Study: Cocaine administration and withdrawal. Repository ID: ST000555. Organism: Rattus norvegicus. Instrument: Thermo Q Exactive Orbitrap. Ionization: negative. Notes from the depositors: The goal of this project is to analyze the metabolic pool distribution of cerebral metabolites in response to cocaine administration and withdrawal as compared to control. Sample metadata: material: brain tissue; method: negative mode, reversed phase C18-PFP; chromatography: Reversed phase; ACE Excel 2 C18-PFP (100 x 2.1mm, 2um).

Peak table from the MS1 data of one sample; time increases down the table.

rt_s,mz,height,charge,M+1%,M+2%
264,307.2,4.1e4,1,19,-
267,309.2,9.1e4,1,17,7
267,471.3,7.5e4,1,26,-
267,444.3,6.9e4,1,28,-
271,471.3,9.9e4,1,28,6
271,493.3,3.8e4,1,28,-
272,333.2,1.7e5,1,26,-
276,157.1,5.3e4,1,15,-
277,335.2,7.8e4,1,23,12
279,293.1,5.6e5,1,17,2
279,377.0,5.1e4,1,28,9
280,311.3,8.6e5,1,21,3
280,333.3,8.3e4,1,19,-
280,155.2,8.0e4,-,-,-
281,243.1,1.5e5,1,14,3
281,305.2,5.9e4,1,24,-
283,335.2,4.7e4,1,24,-
284,422.3,6.5e4,1,34,-
288,380.0,1.2e5,1,34,-
288,382.0,7.9e4,1,17,20
288,374.3,3.8e4,1,25,-
289,422.3,1.2e5,1,28,10
292,313.3,3.1e5,1,21,3
292,277.2,6.2e4,1,20,5
292,156.2,3.6e4,-,-,-
293,361.3,8.3e4,1,23,5
293,455.3,3.8e4,1,41,-
293,397.3,4.4e4,1,23,-
294,381.2,4.0e4,1,22,28
294,190.2,5.6e6,1,11,2
294,189.4,1.6e6,-,-,-
294,188.4,1.7e5,-,-,-
294,215.1,6.0e4,1,18,-
296,171.1,5.9e4,1,14,-
296,241.2,3.5e5,1,17,-
296,376.3,3.8e4,1,33,-
297,422.3,1.1e5,1,29,13
299,514.4,1.3e5,1,28,10
299,497.3,4.4e4,1,39,21
300,422.3,5.8e4,1,25,-
300,243.2,2.3e5,-,-,-
301,241.2,2.3e5,-,-,-
301,407.4,4.9e5,1,26,6
301,491.0,8.1e4,1,29,10
301,837.6,6.0e4,-,-,-
301,223.1,6.9e4,1,18,-
301,267.2,4.6e4,1,20,-
302,279.2,4.9e4,1,25,-
303,243.2,9.0e5,1,15,2
304,293.2,5.1e4,-,-,-
304,221.1,1.9e6,1,15,-
304,269.2,2.7e5,1,22,-
304,316.1,5.1e4,-,-,-
304,194.2,3.7e4,-,-,-
304,277.2,5.0e5,1,18,-
304,197.2,1.4e5,1,14,-
304,255.2,1.4e5,1,16,-
304,327.3,8.8e4,1,29,-
305,317.3,7.1e4,-,-,-
306,249.2,2.4e5,1,15,-
307,241.2,1.3e5,-,-,-
307,659.3,6.6e4,1,44,-
307,681.3,3.6e4,1,37,-
308,317.1,2.3e5,1,22,-
308,271.3,5.0e5,1,18,3
308,635.3,3.6e5,1,29,7
308,295.2,2.1e5,1,19,-
309,657.3,1.4e5,1,35,-
309,448.4,4.4e4,1,29,-
309,267.2,8.2e4,1,28,-
309,457.3,4.2e4,1,32,-
310,223.2,2.2e6,1,17,-
310,391.4,6.7e4,1,25,-
310,247.1,9.7e6,1,17,2
310,211.2,2.3e5,1,24,-
310,495.9,5.0e4,-,-,-
310,470.6,4.3e4,1,25,-
310,199.2,1.3e6,1,11,1
311,661.3,3.7e5,1,30,6
311,683.3,1.5e5,1,31,13
311,330.3,6.5e4,-,-,-
312,445.2,6.2e4,1,32,-
312,397.2,7.9e4,-,-,-
312,398.3,7.5e4,-,-,-
313,265.2,6.9e4,1,19,-
313,286.2,6.8e4,1,25,-
313,271.0,5.3e4,-,-,-
313,261.2,4.9e4,-,-,-
313,357.1,4.5e4,-,-,-
314,225.2,5.2e6,1,15,2
314,297.2,5.2e5,1,17,-
314,281.3,2.8e5,1,26,-
314,501.2,7.5e4,-,-,-
314,498.9,2.0e5,-,-,-
314,354.9,8.7e4,1,35,-
314,273.2,7.7e4,-,-,-
314,475.2,6.5e4,-,-,-
314,249.2,1.2e7,1,18,2
314,294.9,1.4e5,1,9,-
314,462.7,1.1e5,1,31,19
